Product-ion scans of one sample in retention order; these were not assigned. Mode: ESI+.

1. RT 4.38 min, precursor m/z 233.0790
1. 139.029 [1]
2. 170.965 [7]
3. 174.105 [5]
4. 213.920 [13]
5. 222.942 [9]
6. 233.077 [100]

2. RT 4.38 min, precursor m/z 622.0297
1. 147.097 [8]
2. 214.030 [7]
3. 247.932 [9]
4. 290.932 [7]
5. 307.135 [7]
6. 391.970 [7]
7. 539.995 [10]
8. 545.961 [7]
9. 618.890 [7]
10. 622.029 [100]

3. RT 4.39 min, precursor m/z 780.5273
1. 79.054 [9]
2. 133.086 [18]
3. 211.128 [13]
4. 278.102 [12]
5. 326.817 [10]
6. 381.744 [12]
7. 383.232 [11]
8. 408.840 [11]
9. 642.729 [13]
10. 780.527 [100]

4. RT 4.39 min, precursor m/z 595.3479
1. 103.074 [44]
2. 133.086 [46]
3. 161.119 [17]
4. 265.165 [19]
5. 393.188 [22]
6. 463.474 [20]
7. 487.265 [19]
8. 518.307 [18]
9. 593.356 [27]
10. 595.349 [100]

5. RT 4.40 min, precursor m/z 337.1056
1. 181.967 [7]
2. 221.110 [7]
3. 238.871 [9]
4. 265.135 [7]
5. 273.185 [9]
6. 318.897 [8]
7. 320.238 [12]
8. 322.056 [8]
9. 335.217 [14]
10. 337.104 [100]

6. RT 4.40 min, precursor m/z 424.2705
1. 89.062 [19]
2. 103.076 [100]
3. 117.090 [36]
4. 147.102 [49]
5. 161.119 [23]
6. 177.114 [48]
7. 209.123 [21]
8. 253.167 [16]
9. 277.148 [15]
10. 422.272 [16]

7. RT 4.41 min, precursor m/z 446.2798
1. 103.076 [100]
2. 117.091 [97]
3. 131.108 [46]
4. 133.086 [39]
5. 147.103 [72]
6. 156.077 [40]
7. 177.116 [35]
8. 275.165 [33]
9. 421.248 [30]
10. 446.284 [47]

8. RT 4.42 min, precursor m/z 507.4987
1. 226.913 [38]
2. 341.817 [32]
3. 358.355 [40]
4. 387.237 [52]
5. 451.486 [38]
6. 498.490 [82]
7. 498.530 [37]
8. 505.263 [58]
9. 505.327 [67]
10. 507.493 [100]

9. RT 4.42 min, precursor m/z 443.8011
1. 103.074 [68]
2. 117.092 [64]
3. 124.082 [17]
4. 133.086 [76]
5. 147.101 [100]
6. 175.132 [28]
7. 177.114 [45]
8. 191.131 [55]
9. 327.204 [21]
10. 349.162 [18]

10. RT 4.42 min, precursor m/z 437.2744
1. 89.063 [52]
2. 103.077 [46]
3. 117.092 [44]
4. 133.086 [100]
5. 147.105 [57]
6. 151.092 [55]
7. 177.114 [53]
8. 224.147 [52]
9. 265.157 [39]
10. 426.291 [54]

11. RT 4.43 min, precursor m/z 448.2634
1. 103.074 [48]
2. 117.092 [28]
3. 147.102 [17]
4. 161.115 [22]
5. 177.110 [15]
6. 191.135 [11]
7. 231.136 [15]
8. 445.752 [11]
9. 445.788 [20]
10. 448.264 [100]

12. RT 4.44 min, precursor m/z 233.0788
1. 99.043 [10]
2. 171.063 [3]
3. 187.972 [13]
4. 190.056 [11]
5. 190.100 [11]
6. 201.042 [11]
7. 217.072 [16]
8. 227.959 [11]
9. 230.926 [7]
10. 233.078 [100]

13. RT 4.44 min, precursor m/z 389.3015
1. 100.077 [19]
2. 146.079 [35]
3. 184.077 [18]
4. 220.932 [21]
5. 226.208 [18]
6. 270.242 [60]
7. 316.851 [30]
8. 369.871 [19]
9. 387.260 [28]
10. 389.306 [100]

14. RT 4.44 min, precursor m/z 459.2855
1. 89.056 [42]
2. 103.075 [100]
3. 107.069 [20]
4. 133.088 [35]
5. 147.103 [49]
6. 155.099 [16]
7. 161.117 [21]
8. 177.112 [40]
9. 250.170 [19]
10. 388.892 [16]

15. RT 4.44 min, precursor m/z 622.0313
1. 257.071 [10]
2. 287.951 [9]
3. 291.942 [11]
4. 384.824 [10]
5. 475.988 [12]
6. 477.990 [14]
7. 507.493 [9]
8. 529.040 [8]
9. 618.571 [10]
10. 622.029 [100]

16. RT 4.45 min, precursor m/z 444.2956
1. 103.076 [100]
2. 133.086 [56]
3. 147.101 [58]
4. 177.109 [81]
5. 180.106 [79]
6. 217.123 [28]
7. 233.067 [31]
8. 245.805 [29]
9. 257.806 [31]
10. 390.219 [35]

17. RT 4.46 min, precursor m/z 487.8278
1. 89.057 [27]
2. 103.074 [100]
3. 117.091 [45]
4. 133.084 [47]
5. 147.102 [88]
6. 177.113 [34]
7. 199.091 [30]
8. 209.138 [23]
9. 393.196 [18]
10. 475.264 [16]

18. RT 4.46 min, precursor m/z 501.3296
1. 101.059 [11]
2. 103.076 [100]
3. 117.091 [16]
4. 133.086 [32]
5. 147.098 [29]
6. 161.116 [16]
7. 177.110 [29]
8. 235.157 [13]
9. 498.997 [13]
10. 499.798 [13]

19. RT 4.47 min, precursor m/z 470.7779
1. 103.076 [32]
2. 117.089 [27]
3. 133.088 [20]
4. 147.105 [37]
5. 177.115 [16]
6. 392.179 [15]
7. 459.474 [17]
8. 467.793 [15]
9. 468.288 [26]
10. 470.773 [100]

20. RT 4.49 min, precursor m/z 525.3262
1. 89.060 [41]
2. 103.076 [100]
3. 117.091 [51]
4. 133.085 [47]
5. 147.103 [73]
6. 161.121 [18]
7. 175.134 [16]
8. 177.112 [37]
9. 221.140 [20]
10. 224.133 [18]

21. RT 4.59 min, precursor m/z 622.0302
1. 147.102 [12]
2. 274.930 [12]
3. 276.162 [12]
4. 302.270 [11]
5. 309.955 [11]
6. 311.948 [14]
7. 532.978 [10]
8. 540.001 [15]
9. 618.446 [15]
10. 622.028 [100]

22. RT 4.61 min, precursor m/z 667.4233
1. 103.073 [7]
2. 117.091 [6]
3. 134.087 [5]
4. 147.104 [5]
5. 191.068 [5]
6. 251.145 [5]
7. 294.992 [5]
8. 657.415 [5]
9. 665.622 [6]
10. 667.424 [100]

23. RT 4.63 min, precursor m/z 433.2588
1. 89.059 [8]
2. 103.074 [14]
3. 117.092 [16]
4. 161.114 [11]
5. 174.105 [6]
6. 205.143 [9]
7. 324.024 [6]
8. 380.923 [6]
9. 392.860 [7]
10. 433.257 [100]

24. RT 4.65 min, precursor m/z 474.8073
1. 89.059 [20]
2. 103.076 [100]
3. 117.090 [64]
4. 118.094 [11]
5. 133.087 [39]
6. 147.102 [45]
7. 161.116 [38]
8. 191.125 [26]
9. 195.117 [13]
10. 235.157 [20]

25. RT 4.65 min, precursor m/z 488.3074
1. 89.062 [15]
2. 103.075 [100]
3. 104.079 [13]
4. 117.092 [24]
5. 133.087 [32]
6. 147.102 [53]
7. 161.116 [15]
8. 177.113 [42]
9. 279.178 [11]
10. 486.256 [13]

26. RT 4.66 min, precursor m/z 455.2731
1. 103.076 [20]
2. 117.092 [21]
3. 133.088 [8]
4. 147.101 [18]
5. 173.119 [8]
6. 177.114 [17]
7. 452.271 [17]
8. 452.761 [11]
9. 453.263 [16]
10. 455.270 [100]

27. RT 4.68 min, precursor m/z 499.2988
1. 103.076 [17]
2. 117.090 [15]
3. 133.085 [8]
4. 147.103 [6]
5. 165.100 [7]
6. 496.787 [6]
7. 497.294 [5]
8. 497.327 [5]
9. 497.785 [5]
10. 499.298 [100]

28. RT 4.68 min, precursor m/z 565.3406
1. 89.058 [4]
2. 103.075 [12]
3. 117.092 [5]
4. 133.086 [10]
5. 147.101 [6]
6. 191.129 [5]
7. 562.324 [5]
8. 562.859 [15]
9. 563.355 [8]
10. 565.336 [100]

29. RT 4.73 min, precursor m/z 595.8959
1. 89.063 [24]
2. 103.075 [100]
3. 117.091 [43]
4. 131.106 [19]
5. 133.090 [26]
6. 147.102 [64]
7. 177.113 [39]
8. 191.131 [28]
9. 235.153 [18]
10. 594.362 [55]

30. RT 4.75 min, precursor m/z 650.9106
1. 89.057 [22]
2. 103.075 [37]
3. 117.091 [36]
4. 133.083 [18]
5. 177.112 [32]
6. 217.144 [19]
7. 352.251 [21]
8. 374.232 [15]
9. 512.977 [17]
10. 650.916 [100]

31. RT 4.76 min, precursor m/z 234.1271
1. 176.950 [100]
2. 198.932 [74]
3. 205.114 [80]
4. 216.119 [32]
5. 216.938 [80]
6. 221.017 [74]
7. 223.118 [85]
8. 226.134 [85]
9. 232.130 [89]

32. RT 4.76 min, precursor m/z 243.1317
1. 109.028 [86]
2. 162.090 [75]
3. 203.040 [64]
4. 207.997 [56]
5. 214.110 [59]
6. 214.923 [76]
7. 225.120 [95]
8. 228.140 [100]
9. 232.125 [79]
10. 234.125 [65]

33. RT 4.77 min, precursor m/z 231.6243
1. 109.042 [58]
2. 160.116 [84]
3. 195.051 [100]
4. 212.039 [99]
5. 218.953 [32]
6. 230.076 [66]

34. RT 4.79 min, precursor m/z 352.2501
1. 123.089 [20]
2. 189.098 [22]
3. 237.149 [20]
4. 251.088 [22]
5. 263.198 [20]
6. 306.883 [19]
7. 308.911 [35]
8. 339.907 [28]
9. 350.187 [25]
10. 352.252 [100]

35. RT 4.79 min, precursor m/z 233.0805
1. 117.053 [12]
2. 133.044 [14]
3. 134.009 [13]
4. 147.077 [12]
5. 174.047 [16]
6. 193.080 [22]
7. 195.108 [15]
8. 224.161 [12]
9. 227.955 [11]
10. 233.078 [100]

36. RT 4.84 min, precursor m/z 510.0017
1. 103.078 [27]
2. 412.766 [21]
3. 451.485 [25]
4. 498.501 [24]
5. 506.805 [89]
6. 507.316 [100]
7. 507.495 [93]
8. 507.808 [31]
9. 508.003 [23]
10. 508.324 [25]

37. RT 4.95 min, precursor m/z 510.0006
1. 89.061 [46]
2. 103.080 [35]
3. 161.117 [42]
4. 191.131 [50]
5. 460.517 [40]
6. 498.504 [95]
7. 506.807 [62]
8. 507.302 [100]
9. 507.494 [45]
10. 507.615 [41]

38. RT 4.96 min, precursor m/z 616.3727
1. 89.058 [34]
2. 117.091 [36]
3. 283.043 [20]
4. 436.202 [20]
5. 505.539 [19]
6. 519.316 [25]
7. 596.086 [20]
8. 613.896 [34]
9. 614.390 [28]
10. 616.371 [100]

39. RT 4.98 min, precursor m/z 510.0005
1. 153.138 [20]
2. 175.135 [14]
3. 177.113 [20]
4. 339.983 [16]
5. 390.002 [15]
6. 433.967 [14]
7. 498.494 [60]
8. 498.991 [27]
9. 507.310 [14]
10. 507.503 [100]

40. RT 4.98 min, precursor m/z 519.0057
1. 87.043 [19]
2. 147.101 [28]
3. 184.076 [25]
4. 462.982 [20]
5. 498.493 [100]
6. 499.007 [45]
7. 507.493 [53]
8. 507.998 [33]
9. 508.490 [19]
10. 516.506 [43]

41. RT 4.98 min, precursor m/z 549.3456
1. 89.059 [84]
2. 94.066 [54]
3. 104.078 [46]
4. 123.039 [58]
5. 161.118 [47]
6. 254.871 [52]
7. 275.175 [59]
8. 287.035 [48]
9. 414.001 [48]
10. 526.992 [100]

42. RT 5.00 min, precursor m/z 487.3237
1. 103.076 [7]
2. 124.084 [7]
3. 131.065 [7]
4. 133.084 [8]
5. 240.059 [7]
6. 366.696 [7]
7. 407.864 [8]
8. 465.276 [8]
9. 485.255 [6]
10. 487.322 [100]

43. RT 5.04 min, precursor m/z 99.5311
1. 79.019 [100]
2. 79.044 [11]
3. 80.995 [50]
4. 88.022 [97]
5. 88.057 [6]
6. 89.025 [35]
7. 90.008 [52]
8. 96.007 [42]
9. 97.029 [52]

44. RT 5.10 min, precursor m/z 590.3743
1. 89.060 [32]
2. 103.077 [68]
3. 117.092 [83]
4. 131.107 [30]
5. 133.085 [28]
6. 147.103 [100]
7. 161.118 [28]
8. 177.115 [32]
9. 191.131 [36]
10. 588.331 [29]

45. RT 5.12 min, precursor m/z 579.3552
1. 87.044 [6]
2. 103.076 [5]
3. 117.091 [12]
4. 161.115 [6]
5. 177.117 [7]
6. 191.129 [6]
7. 576.340 [6]
8. 576.877 [15]
9. 577.372 [6]
10. 579.354 [100]

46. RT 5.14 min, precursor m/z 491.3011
1. 103.077 [8]
2. 104.070 [5]
3. 115.078 [5]
4. 117.091 [19]
5. 161.118 [6]
6. 359.192 [6]
7. 488.290 [9]
8. 488.803 [9]
9. 489.306 [8]
10. 491.299 [100]

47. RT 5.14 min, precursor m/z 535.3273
1. 103.074 [11]
2. 147.098 [10]
3. 177.116 [9]
4. 178.117 [6]
5. 519.312 [7]
6. 532.309 [11]
7. 532.851 [7]
8. 533.307 [11]
9. 533.376 [10]
10. 535.323 [100]

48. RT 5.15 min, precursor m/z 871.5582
1. 295.221 [3]
2. 309.223 [3]
3. 482.023 [2]
4. 592.225 [2]
5. 601.324 [2]
6. 671.757 [2]
7. 672.677 [2]
8. 867.626 [2]
9. 868.603 [2]
10. 871.561 [100]

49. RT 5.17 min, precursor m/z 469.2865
1. 103.075 [16]
2. 117.091 [21]
3. 147.100 [20]
4. 177.115 [10]
5. 215.123 [11]
6. 225.135 [12]
7. 246.146 [13]
8. 294.196 [11]
9. 438.748 [14]
10. 469.287 [100]

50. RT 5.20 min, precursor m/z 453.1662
1. 89.060 [26]
2. 103.074 [35]
3. 104.077 [18]
4. 133.085 [18]
5. 147.101 [37]
6. 177.115 [15]
7. 191.123 [16]
8. 221.136 [15]
9. 235.154 [15]
10. 453.165 [100]

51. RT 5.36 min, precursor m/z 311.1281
1. 127.113 [4]
2. 142.936 [10]
3. 173.013 [4]
4. 173.117 [8]
5. 227.133 [4]
6. 259.204 [4]
7. 266.952 [3]
8. 292.917 [5]
9. 309.175 [3]
10. 311.126 [100]

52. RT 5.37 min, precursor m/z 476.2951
1. 118.108 [10]
2. 133.087 [15]
3. 147.110 [14]
4. 161.114 [16]
5. 177.111 [22]
6. 238.919 [11]
7. 303.204 [10]
8. 473.283 [11]
9. 473.792 [23]
10. 476.294 [100]

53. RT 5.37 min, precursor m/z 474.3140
1. 89.058 [38]
2. 103.074 [57]
3. 117.090 [100]
4. 133.086 [57]
5. 147.103 [23]
6. 161.116 [25]
7. 177.113 [26]
8. 179.126 [27]
9. 205.147 [22]
10. 238.147 [22]

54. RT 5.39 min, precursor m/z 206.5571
1. 105.034 [100]
2. 160.987 [5]
3. 163.989 [3]
4. 179.003 [10]
5. 195.048 [15]
6. 197.009 [28]
7. 204.054 [16]
8. 205.057 [4]

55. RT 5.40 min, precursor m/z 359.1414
1. 172.944 [29]
2. 190.958 [47]
3. 201.039 [15]
4. 208.962 [18]
5. 305.106 [21]
6. 306.116 [19]
7. 307.101 [21]
8. 341.129 [91]
9. 342.129 [15]
10. 359.139 [100]

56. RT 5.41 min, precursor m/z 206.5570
1. 105.034 [100]
2. 105.059 [6]
3. 148.063 [5]
4. 160.990 [19]
5. 179.001 [25]
6. 195.049 [8]
7. 195.121 [5]
8. 197.014 [30]
9. 198.020 [5]
10. 204.057 [5]

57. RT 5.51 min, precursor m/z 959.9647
1. 185.104 [14]
2. 284.092 [15]
3. 394.122 [14]
4. 634.036 [14]
5. 741.998 [20]
6. 811.552 [14]
7. 886.959 [17]
8. 910.209 [18]
9. 957.980 [14]
10. 959.957 [100]

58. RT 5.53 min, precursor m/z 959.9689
1. 351.655 [19]
2. 384.656 [15]
3. 442.483 [21]
4. 583.089 [14]
5. 597.293 [13]
6. 699.754 [21]
7. 788.988 [14]
8. 836.904 [14]
9. 957.984 [22]
10. 959.969 [100]

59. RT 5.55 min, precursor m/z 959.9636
1. 104.105 [12]
2. 161.118 [16]
3. 217.158 [12]
4. 224.146 [13]
5. 308.069 [15]
6. 333.197 [14]
7. 415.120 [13]
8. 670.152 [13]
9. 768.707 [13]
10. 959.964 [100]

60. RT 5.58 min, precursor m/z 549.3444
1. 87.044 [15]
2. 89.053 [8]
3. 103.074 [36]
4. 117.092 [21]
5. 133.085 [20]
6. 147.103 [12]
7. 546.823 [15]
8. 546.861 [8]
9. 547.367 [13]
10. 549.341 [100]

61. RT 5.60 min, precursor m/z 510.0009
1. 99.083 [17]
2. 103.076 [42]
3. 104.078 [16]
4. 117.091 [68]
5. 147.098 [20]
6. 161.115 [21]
7. 177.110 [32]
8. 253.165 [17]
9. 260.164 [16]
10. 507.497 [100]

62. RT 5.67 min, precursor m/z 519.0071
1. 104.109 [23]
2. 184.074 [100]
3. 185.068 [7]
4. 206.150 [7]
5. 284.855 [7]
6. 321.922 [9]
7. 498.496 [7]
8. 503.338 [7]
9. 507.500 [46]
10. 517.381 [12]

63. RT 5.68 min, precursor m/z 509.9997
1. 154.011 [38]
2. 155.108 [40]
3. 165.099 [40]
4. 379.409 [37]
5. 438.023 [51]
6. 454.929 [36]
7. 498.499 [100]
8. 499.505 [38]
9. 507.495 [88]
10. 507.998 [36]

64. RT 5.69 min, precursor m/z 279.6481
1. 104.106 [100]
2. 112.998 [51]
3. 125.008 [43]
4. 156.008 [46]
5. 184.070 [64]
6. 190.968 [40]
7. 193.948 [57]
8. 228.976 [52]
9. 263.011 [42]
10. 268.100 [46]

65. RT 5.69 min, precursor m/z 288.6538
1. 184.075 [52]
2. 207.098 [31]
3. 227.199 [29]
4. 240.104 [51]
5. 242.019 [47]
6. 243.126 [31]
7. 246.989 [42]
8. 260.916 [31]
9. 280.154 [100]
10. 280.277 [33]

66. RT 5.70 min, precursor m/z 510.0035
1. 101.062 [20]
2. 243.056 [17]
3. 340.370 [23]
4. 407.003 [21]
5. 408.084 [19]
6. 482.276 [16]
7. 498.494 [52]
8. 498.996 [20]
9. 507.505 [100]
10. 507.991 [27]

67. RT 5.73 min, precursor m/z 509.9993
1. 89.060 [21]
2. 103.077 [35]
3. 161.113 [26]
4. 177.113 [20]
5. 201.102 [22]
6. 413.215 [19]
7. 490.510 [18]
8. 498.496 [38]
9. 502.182 [18]
10. 507.496 [100]

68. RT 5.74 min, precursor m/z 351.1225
1. 167.108 [26]
2. 251.146 [29]
3. 253.217 [43]
4. 285.854 [32]
5. 294.359 [30]
6. 311.876 [47]
7. 331.216 [27]
8. 334.305 [27]
9. 349.188 [38]
10. 351.121 [100]

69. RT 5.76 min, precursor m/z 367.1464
1. 225.153 [18]
2. 241.147 [20]
3. 243.165 [16]
4. 261.171 [26]
5. 287.190 [46]
6. 305.202 [22]
7. 306.205 [12]
8. 365.138 [15]
9. 365.238 [55]
10. 367.146 [100]

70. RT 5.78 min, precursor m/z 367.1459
1. 225.157 [12]
2. 243.160 [30]
3. 261.176 [25]
4. 279.185 [13]
5. 287.191 [47]
6. 305.198 [32]
7. 307.235 [13]
8. 349.146 [15]
9. 365.238 [15]
10. 367.147 [100]

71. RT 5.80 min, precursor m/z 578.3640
1. 103.075 [18]
2. 117.091 [34]
3. 131.105 [18]
4. 133.084 [28]
5. 161.113 [17]
6. 367.146 [18]
7. 385.160 [21]
8. 575.391 [17]
9. 575.860 [20]
10. 578.367 [100]

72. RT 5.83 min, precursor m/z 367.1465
1. 107.090 [13]
2. 223.132 [21]
3. 243.162 [28]
4. 259.156 [18]
5. 287.190 [53]
6. 295.146 [14]
7. 305.199 [33]
8. 349.125 [16]
9. 350.149 [18]
10. 367.147 [100]

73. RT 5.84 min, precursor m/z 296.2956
1. 139.074 [11]
2. 165.023 [7]
3. 209.137 [5]
4. 211.138 [5]
5. 226.967 [8]
6. 254.147 [8]
7. 276.066 [10]
8. 278.928 [7]
9. 279.235 [10]
10. 296.295 [100]

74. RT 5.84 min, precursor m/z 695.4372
1. 103.075 [10]
2. 125.097 [5]
3. 133.087 [5]
4. 147.099 [9]
5. 175.141 [6]
6. 177.111 [6]
7. 191.129 [7]
8. 692.969 [10]
9. 693.462 [13]
10. 695.437 [100]

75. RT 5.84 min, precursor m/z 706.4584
1. 103.076 [52]
2. 117.092 [100]
3. 131.108 [26]
4. 147.107 [20]
5. 175.130 [22]
6. 191.131 [28]
7. 205.141 [23]
8. 213.115 [22]
9. 361.801 [20]
10. 363.182 [21]

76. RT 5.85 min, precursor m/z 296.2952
1. 99.058 [11]
2. 171.087 [12]
3. 240.850 [7]
4. 248.941 [7]
5. 249.218 [7]
6. 257.241 [8]
7. 278.145 [6]
8. 280.044 [6]
9. 285.137 [7]
10. 296.295 [100]

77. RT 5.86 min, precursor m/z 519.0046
1. 290.901 [17]
2. 293.211 [19]
3. 498.488 [26]
4. 498.521 [24]
5. 507.501 [100]
6. 507.997 [18]
7. 516.374 [22]
8. 516.498 [26]
9. 517.324 [21]
10. 519.000 [16]

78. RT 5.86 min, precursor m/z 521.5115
1. 133.085 [12]
2. 147.104 [13]
3. 177.122 [12]
4. 308.704 [12]
5. 451.487 [17]
6. 498.486 [27]
7. 507.497 [100]
8. 507.999 [16]
9. 508.511 [12]
10. 519.329 [20]

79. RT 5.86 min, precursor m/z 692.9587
1. 103.077 [100]
2. 133.083 [30]
3. 180.109 [39]
4. 191.131 [27]
5. 260.166 [32]
6. 327.199 [30]
7. 387.239 [43]
8. 526.837 [27]
9. 611.365 [27]
10. 692.967 [100]

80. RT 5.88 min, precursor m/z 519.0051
1. 117.090 [15]
2. 206.995 [19]
3. 436.753 [16]
4. 451.142 [15]
5. 459.253 [20]
6. 498.498 [32]
7. 507.498 [100]
8. 507.998 [36]
9. 516.366 [17]
10. 517.375 [30]

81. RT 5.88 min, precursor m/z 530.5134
1. 103.075 [100]
2. 117.095 [42]
3. 131.107 [27]
4. 140.070 [24]
5. 418.861 [25]
6. 458.299 [28]
7. 471.267 [29]
8. 498.498 [59]
9. 507.490 [82]
10. 508.016 [27]

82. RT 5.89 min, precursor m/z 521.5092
1. 217.106 [22]
2. 235.130 [20]
3. 392.219 [27]
4. 459.248 [54]
5. 498.489 [100]
6. 507.494 [85]
7. 508.004 [59]
8. 510.501 [24]
9. 518.303 [21]
10. 519.291 [31]

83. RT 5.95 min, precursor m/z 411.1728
1. 241.145 [13]
2. 243.163 [17]
3. 261.172 [21]
4. 279.181 [14]
5. 287.191 [16]
6. 313.203 [15]
7. 331.216 [53]
8. 332.217 [17]
9. 393.159 [39]
10. 411.172 [100]

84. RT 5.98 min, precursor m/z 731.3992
1. 103.074 [27]
2. 246.085 [26]
3. 297.236 [100]
4. 298.241 [47]
5. 320.210 [28]
6. 375.234 [26]
7. 377.191 [32]
8. 518.238 [27]
9. 574.758 [26]
10. 594.768 [26]

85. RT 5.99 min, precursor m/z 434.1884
1. 155.074 [27]
2. 261.168 [32]
3. 309.147 [26]
4. 331.212 [31]
5. 361.215 [26]
6. 393.162 [29]
7. 411.170 [100]
8. 415.184 [25]
9. 417.156 [25]
10. 432.368 [31]

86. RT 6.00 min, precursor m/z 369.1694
1. 142.940 [35]
2. 160.949 [8]
3. 223.121 [9]
4. 227.236 [6]
5. 235.098 [6]
6. 241.221 [7]
7. 335.195 [13]
8. 353.198 [10]
9. 367.251 [6]
10. 369.170 [100]

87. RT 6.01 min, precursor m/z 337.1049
1. 110.103 [12]
2. 114.138 [13]
3. 123.044 [16]
4. 140.070 [12]
5. 175.152 [11]
6. 245.230 [10]
7. 297.962 [13]
8. 321.199 [10]
9. 335.215 [11]
10. 337.106 [100]

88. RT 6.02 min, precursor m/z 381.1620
1. 241.151 [23]
2. 243.166 [45]
3. 261.171 [59]
4. 283.192 [19]
5. 288.142 [16]
6. 301.211 [92]
7. 319.214 [51]
8. 337.225 [41]
9. 363.157 [22]
10. 381.162 [100]

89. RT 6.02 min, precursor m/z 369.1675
1. 142.939 [16]
2. 197.119 [3]
3. 221.064 [4]
4. 240.153 [4]
5. 257.104 [3]
6. 335.202 [5]
7. 349.207 [2]
8. 353.197 [3]
9. 367.215 [4]
10. 369.168 [100]

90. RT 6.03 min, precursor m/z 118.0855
1. 117.068 [9]
2. 118.040 [13]
3. 118.086 [100]

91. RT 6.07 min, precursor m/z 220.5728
1. 105.033 [100]
2. 106.038 [6]
3. 160.989 [7]
4. 161.095 [15]
5. 179.003 [15]
6. 197.014 [23]
7. 203.100 [5]
8. 209.065 [10]
9. 212.150 [6]
10. 215.022 [37]

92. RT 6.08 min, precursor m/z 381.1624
1. 132.988 [27]
2. 167.009 [28]
3. 187.099 [19]
4. 190.951 [32]
5. 225.151 [19]
6. 249.103 [19]
7. 302.204 [23]
8. 335.204 [22]
9. 360.872 [22]
10. 381.157 [100]

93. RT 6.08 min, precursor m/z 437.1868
1. 225.150 [11]
2. 243.161 [10]
3. 261.175 [41]
4. 287.189 [19]
5. 331.215 [15]
6. 341.265 [20]
7. 349.223 [11]
8. 357.236 [14]
9. 375.239 [33]
10. 437.189 [100]

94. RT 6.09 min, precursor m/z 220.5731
1. 105.035 [55]
2. 161.093 [7]
3. 163.083 [9]
4. 178.999 [15]
5. 179.115 [8]
6. 196.923 [7]
7. 197.009 [56]
8. 209.064 [16]
9. 215.024 [100]
10. 219.030 [10]

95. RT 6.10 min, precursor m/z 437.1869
1. 243.162 [13]
2. 261.174 [13]
3. 287.187 [9]
4. 331.212 [13]
5. 341.264 [13]
6. 357.233 [8]
7. 375.240 [31]
8. 376.246 [8]
9. 421.223 [7]
10. 437.188 [100]

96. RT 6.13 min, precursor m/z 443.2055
1. 89.060 [9]
2. 101.074 [7]
3. 103.079 [3]
4. 195.124 [12]
5. 277.116 [3]
6. 363.258 [3]
7. 363.313 [42]
8. 364.311 [5]
9. 427.114 [4]
10. 443.204 [100]

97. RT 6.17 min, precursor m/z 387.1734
1. 190.954 [19]
2. 305.200 [8]
3. 351.153 [9]
4. 369.162 [100]
5. 369.222 [8]
6. 370.165 [20]
7. 371.166 [7]
8. 371.202 [7]
9. 385.290 [9]
10. 387.173 [79]

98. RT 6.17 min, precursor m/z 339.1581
1. 132.073 [11]
2. 142.936 [8]
3. 143.937 [20]
4. 226.866 [9]
5. 234.075 [7]
6. 239.175 [7]
7. 319.146 [11]
8. 337.109 [18]
9. 337.227 [8]
10. 339.157 [100]

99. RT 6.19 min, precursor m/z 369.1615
1. 136.925 [19]
2. 154.929 [17]
3. 172.941 [27]
4. 175.072 [13]
5. 190.949 [21]
6. 208.963 [26]
7. 319.872 [15]
8. 351.174 [16]
9. 367.271 [22]
10. 369.159 [100]

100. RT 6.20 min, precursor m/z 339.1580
1. 142.936 [14]
2. 153.128 [10]
3. 158.861 [4]
4. 266.170 [6]
5. 281.188 [9]
6. 303.237 [7]
7. 333.149 [7]
8. 337.111 [29]
9. 337.247 [8]
10. 339.158 [100]

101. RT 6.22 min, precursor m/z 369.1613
1. 136.957 [35]
2. 190.955 [100]
3. 208.961 [24]
4. 227.054 [28]
5. 290.934 [35]
6. 318.698 [43]
7. 331.162 [25]
8. 333.136 [25]
9. 351.150 [56]
10. 367.245 [27]

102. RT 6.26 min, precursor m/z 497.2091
1. 117.094 [21]
2. 133.085 [16]
3. 166.092 [20]
4. 272.959 [16]
5. 275.112 [21]
6. 276.116 [18]
7. 290.972 [25]
8. 293.128 [45]
9. 385.077 [19]
10. 497.205 [100]

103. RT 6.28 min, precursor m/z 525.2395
1. 133.087 [8]
2. 165.089 [8]
3. 251.076 [10]
4. 311.884 [8]
5. 331.221 [9]
6. 358.120 [8]
7. 362.820 [9]
8. 445.276 [24]
9. 522.305 [14]
10. 525.240 [100]

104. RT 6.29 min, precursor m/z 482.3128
1. 166.127 [8]
2. 177.129 [9]
3. 244.082 [12]
4. 283.263 [100]
5. 284.273 [12]
6. 349.224 [9]
7. 379.969 [8]
8. 402.367 [11]
9. 413.198 [10]
10. 482.316 [52]

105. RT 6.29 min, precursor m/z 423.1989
1. 175.102 [24]
2. 198.993 [100]
3. 199.988 [26]
4. 242.153 [25]
5. 253.144 [26]
6. 275.196 [31]
7. 345.225 [24]
8. 357.687 [36]
9. 421.267 [27]
10. 423.194 [99]

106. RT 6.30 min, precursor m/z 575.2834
1. 222.140 [1]
2. 239.082 [1]
3. 455.339 [5]
4. 456.339 [2]
5. 495.334 [2]
6. 495.384 [2]
7. 496.393 [2]
8. 573.264 [1]
9. 573.345 [12]
10. 575.284 [100]

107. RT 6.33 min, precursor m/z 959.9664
1. 339.915 [74]
2. 463.013 [82]
3. 614.724 [85]
4. 620.197 [100]
5. 664.683 [70]
6. 734.370 [71]
7. 813.142 [78]
8. 927.850 [71]
9. 955.641 [75]
10. 957.985 [82]

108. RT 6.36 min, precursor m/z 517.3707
1. 125.005 [13]
2. 233.087 [17]
3. 295.102 [12]
4. 373.191 [15]
5. 497.847 [12]
6. 507.504 [38]
7. 507.999 [33]
8. 508.141 [12]
9. 514.352 [12]
10. 517.372 [100]

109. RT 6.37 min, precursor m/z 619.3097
1. 290.920 [2]
2. 309.189 [2]
3. 429.317 [2]
4. 499.367 [11]
5. 500.353 [3]
6. 539.408 [17]
7. 540.011 [4]
8. 540.423 [5]
9. 617.383 [4]
10. 619.311 [100]

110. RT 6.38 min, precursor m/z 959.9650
1. 202.123 [12]
2. 438.449 [12]
3. 451.995 [12]
4. 456.073 [12]
5. 582.248 [16]
6. 658.642 [14]
7. 761.035 [17]
8. 804.651 [17]
9. 946.548 [12]
10. 959.968 [100]

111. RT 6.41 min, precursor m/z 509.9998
1. 175.992 [25]
2. 177.115 [26]
3. 209.152 [26]
4. 247.932 [50]
5. 429.312 [28]
6. 433.942 [35]
7. 498.498 [57]
8. 507.322 [26]
9. 507.510 [100]
10. 507.995 [45]

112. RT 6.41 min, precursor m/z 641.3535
1. 117.094 [23]
2. 151.116 [13]
3. 337.106 [14]
4. 397.473 [12]
5. 434.335 [12]
6. 491.314 [14]
7. 561.390 [100]
8. 562.397 [34]
9. 563.398 [11]
10. 639.398 [30]

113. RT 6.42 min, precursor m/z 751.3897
1. 353.194 [2]
2. 631.449 [14]
3. 632.445 [3]
4. 649.456 [3]
5. 651.455 [5]
6. 652.446 [2]
7. 671.490 [4]
8. 747.380 [2]
9. 749.497 [3]
10. 751.388 [100]

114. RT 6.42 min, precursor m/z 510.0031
1. 161.177 [35]
2. 250.912 [55]
3. 253.215 [37]
4. 275.087 [37]
5. 296.190 [36]
6. 338.893 [43]
7. 498.493 [72]
8. 506.822 [36]
9. 507.339 [60]
10. 508.335 [100]

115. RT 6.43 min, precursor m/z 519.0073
1. 233.067 [32]
2. 251.069 [31]
3. 281.205 [37]
4. 299.939 [29]
5. 367.180 [32]
6. 407.044 [29]
7. 468.789 [33]
8. 498.482 [61]
9. 508.009 [53]
10. 517.374 [100]

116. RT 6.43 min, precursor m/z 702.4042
1. 133.097 [13]
2. 342.253 [13]
3. 391.919 [17]
4. 407.356 [12]
5. 442.320 [11]
6. 553.756 [13]
7. 600.357 [12]
8. 605.422 [100]
9. 606.432 [23]
10. 622.388 [12]

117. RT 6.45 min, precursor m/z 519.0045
1. 166.087 [19]
2. 218.115 [17]
3. 229.916 [25]
4. 451.951 [19]
5. 460.132 [17]
6. 498.488 [100]
7. 498.985 [24]
8. 507.498 [82]
9. 508.003 [19]
10. 517.372 [42]

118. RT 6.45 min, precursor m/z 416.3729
1. 100.121 [23]
2. 284.270 [25]
3. 292.159 [22]
4. 293.862 [22]
5. 297.278 [51]
6. 339.215 [31]
7. 372.347 [29]
8. 404.433 [29]
9. 414.354 [60]
10. 416.374 [100]

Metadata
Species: Homo sapiens
Instrument: maXis
Sample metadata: extract: ethanol-water 1:1; clinical group: healthy; method: C18 reverse phase, ESI positive, maXis; material: facial skin swab
Dataset: Shiseido skin samples
